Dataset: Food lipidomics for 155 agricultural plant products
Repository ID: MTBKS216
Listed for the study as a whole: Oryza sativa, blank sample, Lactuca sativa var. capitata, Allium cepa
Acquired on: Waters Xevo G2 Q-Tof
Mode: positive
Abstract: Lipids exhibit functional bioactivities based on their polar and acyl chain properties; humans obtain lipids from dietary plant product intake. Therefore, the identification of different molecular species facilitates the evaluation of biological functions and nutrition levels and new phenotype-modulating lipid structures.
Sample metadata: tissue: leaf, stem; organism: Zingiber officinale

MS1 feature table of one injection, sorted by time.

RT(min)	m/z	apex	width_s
5.78	687.638	5.7e2	7
5.78	1004.753	5.4e2	9
5.78	169.130	4.9e2	9
5.78	900.729	4.7e2	11
5.78	1067.710	4.7e2	4
5.78	577.513	4.6e2	7
5.78	884.712	3.6e2	8
5.78	812.621	3.5e2	15
5.80	627.570	1.5e3	7
5.80	614.582	1.2e3	9
5.80	383.366	9.8e2	7
5.80	697.474	7.8e2	8
5.80	705.640	7.5e2	6
5.80	1072.773	4.4e2	9
5.80	167.035	3.5e2	16
5.80	991.618	3.5e2	9
5.83	898.716	1.4e3	9
5.83	1054.769	4.6e2	10
5.83	846.709	4.5e2	8
5.83	171.150	4.2e2	19
5.83	766.635	3.1e2	10
5.85	656.626	9.9e2	6
5.85	553.430	7.7e2	20
5.85	1027.765	7.5e2	6
5.85	907.519	5.2e2	10
5.85	718.523	4.8e2	6
5.85	828.672	4.6e2	12
5.85	817.756	3.9e2	5
5.85	713.493	3.1e2	7
5.86	1026.774	8.4e2	7
5.86	742.696	7.4e2	4
5.86	579.533	7.3e2	5
5.86	859.645	5.1e2	10
5.86	803.636	4.1e2	5
5.87	712.688	4.9e2	12
5.87	1034.757	3.9e2	3
5.88	876.695	1.1e3	9
5.88	756.548	9.3e2	11
5.88	759.206	7.3e2	4
5.88	954.749	5.7e2	14
5.88	689.497	4.2e2	8
5.90	537.557	1.1e3	5
5.90	1075.807	4.2e2	3
5.92	724.695	1.2e3	7
5.92	716.521	1.0e3	38
5.92	551.415	7.7e2	11
5.92	895.526	6.0e2	18
5.92	799.749	4.4e2	6
5.92	901.548	4.1e2	11
5.92	888.612	3.6e2	6
5.93	873.642	1.6e3	10
5.93	692.653	1.6e3	9
5.93	170.127	1.1e3	12
5.93	869.673	1.0e3	11
5.93	901.646	8.1e2	11
5.93	813.639	6.2e2	7
5.93	877.677	3.7e2	13
5.93	945.558	3.3e2	11
5.95	898.751	7.2e2	7
5.95	763.596	6.5e2	6
5.95	535.428	5.6e2	7
5.95	887.506	4.5e2	14
5.95	882.694	3.9e2	9
5.95	1194.861	3.5e2	10
5.97	1023.778	1.2e3	6
5.97	894.534	9.8e2	8
5.97	899.745	6.6e2	5
5.97	947.567	5.5e2	6
5.97	151.075	3.7e2	6
5.97	877.627	3.7e2	6
5.99	980.772	1.1e3	7
5.99	715.511	9.1e2	25
5.99	888.743	6.3e2	5
5.99	869.706	5.2e2	8
5.99	895.550	5.1e2	28
5.99	427.375	5.0e2	28
5.99	787.609	4.9e2	24
5.99	889.501	3.7e2	10
5.99	717.526	3.6e2	35
6.02	912.705	1.6e3	9
6.02	147.930	7.4e2	11
6.02	912.740	6.2e2	12
6.02	914.714	6.1e2	7
6.04	516.514	1.1e3	12
6.04	825.697	1.0e3	16
6.04	1066.745	7.3e2	4
6.04	363.264	5.4e2	7
6.04	591.528	4.8e2	15
6.04	1034.772	4.2e2	9
6.04	1029.753	3.9e2	11
6.04	889.674	3.3e2	11
6.06	760.564	8.6e2	19
6.06	786.588	8.1e2	15
6.06	785.634	7.4e2	12
6.06	689.488	4.0e2	16
6.08	749.619	1.0e3	15
6.08	887.647	6.5e2	7
6.08	816.630	6.2e2	10
6.08	888.685	6.1e2	8
6.11	749.603	9.9e2	18
6.11	599.508	4.9e2	17
6.11	165.130	3.2e2	11
6.14	691.509	1.3e3	27
6.14	697.463	7.1e2	22
6.14	902.684	6.5e2	12
6.14	870.578	5.2e2	12
6.14	976.736	4.2e2	11
6.17	568.427	9.6e2	16
6.17	873.721	7.5e2	15
6.17	764.628	7.0e2	22
6.17	874.736	5.9e2	27
6.17	927.742	4.2e2	15
6.17	785.670	3.9e2	8
6.17	886.686	3.6e2	15
6.21	1053.764	1.6e3	10
6.21	797.659	1.5e3	15
6.21	1010.765	7.2e2	10
6.21	894.558	7.1e2	14
6.21	688.486	6.6e2	22
6.21	1090.848	4.7e2	6
6.21	673.477	4.7e2	22
6.24	631.557	1.1e3	12
6.24	149.024	9.5e2	28
6.28	391.284	9.0e2	40
6.28	427.310	6.8e2	7
6.28	784.582	6.1e2	19
6.28	1461.978	5.9e2	6
6.28	855.660	4.8e2	17
6.30	863.674	1.2e3	6
6.30	786.605	7.0e2	28
6.30	781.550	6.8e2	8
6.30	183.148	6.1e2	3
6.30	111.091	4.9e2	22
6.30	893.567	4.3e2	16
6.30	139.125	3.7e2	15
6.34	1030.795	1.6e3	9
6.34	170.131	7.7e2	33
6.34	901.690	6.3e2	9
6.34	926.827	4.3e2	5
6.34	301.216	3.7e2	9
6.34	784.570	6.6e2	16
6.35	555.449	8.8e2	16
6.35	783.565	5.9e2	13
6.35	928.752	3.6e2	6
6.35	869.772	3.4e2	3
6.35	697.474	3.2e2	4
6.35	845.670	3.2e2	7
6.36	739.474	9.1e2	6
6.36	744.592	7.8e2	5
6.36	565.589	7.8e2	5
6.36	607.565	4.2e2	6
6.36	882.675	4.0e2	6
6.36	1196.907	3.3e2	5
6.36	692.515	3.3e2	5
6.38	580.600	1.2e3	3
6.38	613.574	6.6e2	5
6.38	169.135	5.6e2	13
6.38	740.492	4.2e2	6
6.38	734.662	3.4e2	4
6.39	1045.734	9.8e2	9
6.39	718.543	7.6e2	6
6.39	1031.757	7.2e2	8
6.39	1058.825	5.2e2	5
6.39	798.624	4.3e2	3
6.39	188.955	4.0e2	5
6.39	780.635	3.8e2	5
6.39	860.703	3.4e2	11
6.39	1075.829	3.3e2	4
6.39	632.604	3.3e2	5
6.39	787.600	3.2e2	7
6.40	1038.814	1.5e3	4
6.40	830.671	1.1e3	5
6.40	1173.879	9.9e2	6
6.40	910.840	9.4e2	5
6.40	650.636	7.4e2	3
6.40	834.742	6.7e2	5
6.40	1113.668	5.6e2	5
6.40	692.530	4.3e2	8
6.40	1116.693	4.1e2	5
6.40	183.143	3.9e2	8
6.40	177.162	3.8e2	5
6.40	599.506	3.8e2	4
6.40	833.258	3.4e2	3
6.41	1028.801	1.6e3	5
6.41	1065.843	1.2e3	8
6.41	782.560	1.0e3	5
6.41	1115.675	7.7e2	5
6.41	1028.846	7.3e2	6
6.41	688.499	5.1e2	26
6.41	882.737	4.9e2	8
6.41	1112.861	4.8e2	5
6.41	616.562	4.5e2	3
6.41	832.701	4.2e2	7
6.41	673.486	3.1e2	8
6.42	816.743	1.6e3	11
6.42	1140.878	6.6e2	5
6.42	712.498	6.0e2	10
6.42	757.556	4.2e2	23
6.42	787.585	3.8e2	8
6.42	913.788	3.8e2	5
6.42	279.162	3.2e2	13
6.43	868.787	1.2e3	9
6.43	1039.824	8.7e2	5
6.43	415.270	8.6e2	2
6.43	1080.834	4.8e2	5
6.43	1099.844	4.3e2	4
6.43	784.602	4.1e2	11
6.44	833.751	1.3e3	5
6.44	893.551	1.1e3	28
6.44	909.813	1.0e3	8
6.44	715.514	8.7e2	8
6.44	1094.832	5.2e2	4
6.44	1095.849	4.7e2	5
6.44	882.712	4.3e2	5
6.44	898.726	3.9e2	7
6.45	756.556	6.8e2	12
6.45	1199.927	5.9e2	6
6.45	868.672	5.5e2	6
6.45	760.569	5.0e2	9
6.45	911.843	4.0e2	10
6.45	817.740	3.9e2	12
6.45	724.681	3.7e2	4
6.45	128.106	3.5e2	25
6.47	1092.839	5.0e2	4
6.49	1055.786	1.5e3	5
6.49	1463.993	1.0e3	7
6.49	859.686	8.3e2	9
6.49	695.461	4.0e2	9
6.49	886.677	3.6e2	10
6.50	782.571	1.2e3	6
6.50	716.511	1.1e3	5
6.50	833.728	7.2e2	4
6.50	1032.836	5.6e2	4
6.50	576.512	4.6e2	11
6.50	338.340	4.5e2	11
6.52	782.644	1.6e3	13
6.52	892.777	1.3e3	5
6.52	1462.971	9.9e2	7
6.52	1056.772	6.3e2	9
6.52	982.832	5.9e2	4
6.52	873.512	5.4e2	7
6.52	878.752	5.1e2	7
6.52	874.544	3.6e2	6
6.54	873.570	1.1e3	6
6.54	749.629	6.6e2	13
6.54	765.620	5.7e2	7
6.54	980.853	5.2e2	6
6.54	737.486	4.1e2	4
6.54	869.682	3.6e2	11
6.56	893.765	7.0e2	3
6.56	427.386	6.0e2	8
6.56	629.562	4.8e2	10
6.56	167.032	3.9e2	10
6.56	1082.784	3.7e2	3
6.56	874.588	3.4e2	3
6.57	885.715	1.5e3	16
6.57	832.713	7.5e2	8
6.57	934.759	5.9e2	3
6.57	772.288	5.3e2	5
6.57	910.843	4.2e2	7
6.57	554.424	4.0e2	5
6.57	183.147	3.3e2	9
6.57	848.724	3.2e2	6
6.58	873.559	1.2e3	5
6.58	780.623	7.6e2	3
6.58	718.530	6.1e2	3
6.58	575.508	5.8e2	7
6.58	845.689	4.4e2	6
6.59	391.285	1.0e3	9
6.59	554.447	9.6e2	3
6.59	413.380	5.8e2	5
6.59	628.585	4.3e2	5
6.59	630.587	1.6e3	6
6.59	873.726	6.7e2	10
6.59	545.543	4.2e2	4
6.59	823.673	4.2e2	3
6.59	719.665	4.2e2	3
6.59	747.600	3.5e2	2
6.60	169.131	8.6e2	4
6.60	844.677	7.8e2	5
6.60	673.478	5.8e2	3
6.60	896.720	5.5e2	6
6.61	782.654	1.2e3	6
6.61	873.710	1.1e3	8
6.61	147.932	8.3e2	16
6.61	816.743	6.6e2	3
6.61	631.569	5.3e2	3
6.62	780.571	6.1e2	4
6.62	873.684	5.1e2	5
6.62	1081.807	4.5e2	4
6.62	545.555	4.0e2	6
6.62	599.510	3.8e2	3
6.62	756.547	3.6e2	4
6.62	593.432	3.5e2	4
6.63	397.382	1.3e3	5
6.63	1078.845	7.6e2	8
6.63	866.696	7.6e2	4
6.63	1039.821	1.5e3	3
6.63	1000.795	1.4e3	3
6.63	1001.819	7.9e2	5
6.63	718.670	6.8e2	4
6.63	784.651	4.9e2	5
6.63	111.092	3.9e2	8
6.64	893.544	6.5e2	4
6.64	429.323	5.8e2	5
6.64	786.590	5.2e2	8
6.64	151.122	4.3e2	8
6.65	544.543	1.1e3	5
6.65	1174.893	5.3e2	3
6.65	1034.839	4.3e2	4
6.65	982.796	3.2e2	4
6.65	902.770	3.1e2	3
6.65	867.695	3.1e2	5
6.66	607.600	8.4e2	3
6.66	825.695	4.8e2	4
6.66	1064.805	4.8e2	5
6.67	190.957	8.6e2	11
6.67	715.513	8.1e2	12
6.67	688.487	7.8e2	6
6.67	1040.832	5.3e2	6
6.67	1068.892	5.0e2	5
6.67	784.604	4.3e2	7
6.67	149.025	4.2e2	5
6.68	169.135	8.8e2	9
6.68	188.958	7.1e2	19
6.68	888.759	6.3e2	5
6.68	643.565	6.2e2	3
6.68	982.818	4.3e2	7
6.68	427.380	3.9e2	10
6.68	171.146	3.3e2	4
6.69	708.683	4.8e2	6
6.69	756.565	3.8e2	6
6.70	912.757	1.2e3	6
6.70	845.708	6.0e2	3
6.70	1108.812	5.9e2	2
6.70	1068.847	5.4e2	5
6.70	1055.853	4.9e2	3
6.70	1100.854	4.6e2	4
6.70	833.735	4.4e2	3
6.70	717.520	3.5e2	4
6.71	1448.974	7.9e2	4
6.71	692.654	4.7e2	3
6.71	1069.865	4.1e2	5
6.72	1102.854	1.3e3	5
6.72	717.681	1.0e3	4
6.72	856.657	7.4e2	6
6.73	914.766	3.4e2	3
6.74	947.788	5.1e2	2
6.74	718.670	4.6e2	2
6.74	815.737	3.8e2	6
6.75	1447.977	7.5e2	6
6.75	1054.856	1.4e3	2
6.75	759.579	8.7e2	3
6.75	1448.958	8.4e2	1
6.75	899.750	7.0e2	5
6.75	397.383	4.0e2	3
6.76	893.544	9.1e2	3
6.76	907.520	3.7e2	6
6.76	1024.812	3.2e2	3
6.76	720.664	1.3e3	2
6.76	784.551	7.9e2	2
6.76	873.578	6.7e2	11
6.76	1469.949	6.7e2	6
6.76	142.122	3.7e2	2
6.76	852.626	3.6e2	6
6.76	782.565	1.0e3	10
6.76	720.654	8.2e2	2
6.76	760.582	5.4e2	3
6.76	1103.836	3.1e2	1
6.77	884.702	1.4e3	3
6.77	782.550	7.2e2	3
6.77	1470.933	6.6e2	5
6.77	1059.781	5.9e2	3
6.77	695.466	4.7e2	3
6.77	784.584	6.3e2	2
6.77	670.639	5.9e2	2
6.77	338.342	4.9e2	4
6.77	768.705	4.4e2	2
6.78	708.650	1.4e3	6
6.78	149.933	7.6e2	7
6.78	863.803	7.2e2	4
6.78	575.518	6.0e2	4
6.78	856.685	3.6e2	3
6.79	750.614	4.6e2	3
6.79	808.534	4.5e2	6
6.79	863.786	3.8e2	4
6.79	438.474	3.7e2	6
6.80	1009.818	1.4e3	5
6.80	712.488	5.3e2	10
6.80	873.616	4.4e2	3
6.81	1008.801	1.4e3	6
6.81	183.150	4.7e2	3
6.81	760.604	3.3e2	5
6.82	1055.847	1.0e3	7
6.82	807.538	9.7e2	4
6.82	391.281	9.0e2	7
6.82	855.533	5.4e2	4
6.82	709.651	4.9e2	2
6.83	758.570	1.5e3	12
6.83	749.617	1.4e3	7
